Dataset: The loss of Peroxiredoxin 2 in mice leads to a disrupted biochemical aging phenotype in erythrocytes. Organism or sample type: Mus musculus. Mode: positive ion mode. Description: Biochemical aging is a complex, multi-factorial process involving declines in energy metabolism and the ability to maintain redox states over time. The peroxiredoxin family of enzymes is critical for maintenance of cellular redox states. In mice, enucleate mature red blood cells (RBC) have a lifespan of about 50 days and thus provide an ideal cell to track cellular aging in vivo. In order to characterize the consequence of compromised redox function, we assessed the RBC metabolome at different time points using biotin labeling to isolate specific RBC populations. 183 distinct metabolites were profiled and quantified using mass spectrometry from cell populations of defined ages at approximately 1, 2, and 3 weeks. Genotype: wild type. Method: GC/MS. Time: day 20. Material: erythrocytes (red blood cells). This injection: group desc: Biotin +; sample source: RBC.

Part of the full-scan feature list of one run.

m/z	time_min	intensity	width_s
168.2	14.73	3.6e5	2
311.3	14.73	3.5e5	1
244.3	14.73	3.5e5	2
114.3	14.73	3.4e5	1
54.1	14.73	3.3e5	2
65.1	14.73	3.3e5	1
253.2	14.73	3.2e5	1
339.4	14.73	3.1e5	2
365.7	14.73	3.1e5	2
442.6	14.73	3.0e5	1
323.2	14.73	2.8e5	1
72.5	14.78	4.5e5	2
206.2	14.98	3.6e5	2
341.1	15.07	4.0e5	32
72.5	15.18	5.2e5	1
206.4	15.18	4.5e5	3
206.4	15.25	3.8e5	4
72.4	15.39	3.0e5	1
206.5	15.42	4.7e5	2
72.6	15.51	4.9e5	2
206.3	15.65	3.6e5	2
72.5	15.68	5.8e5	3
146.5	15.81	3.0e5	3
311.3	15.88	3.9e5	2
206.1	15.91	3.4e5	1
206.4	15.98	4.4e5	2
206.4	16.07	3.5e5	3
72.5	16.12	3.5e5	3
206.3	16.16	3.0e5	2
311.3	16.38	1.4e6	1
206.4	16.38	2.9e5	4
72.6	16.44	5.4e5	2
206.4	16.62	4.1e5	2
206.4	16.79	3.7e5	2
206.2	16.89	2.9e5	7
206.1	17.19	3.7e5	12
72.5	17.34	4.7e5	2
206.5	17.46	6.4e5	5
206.4	17.55	3.4e5	2
96.1	17.66	3.3e5	4
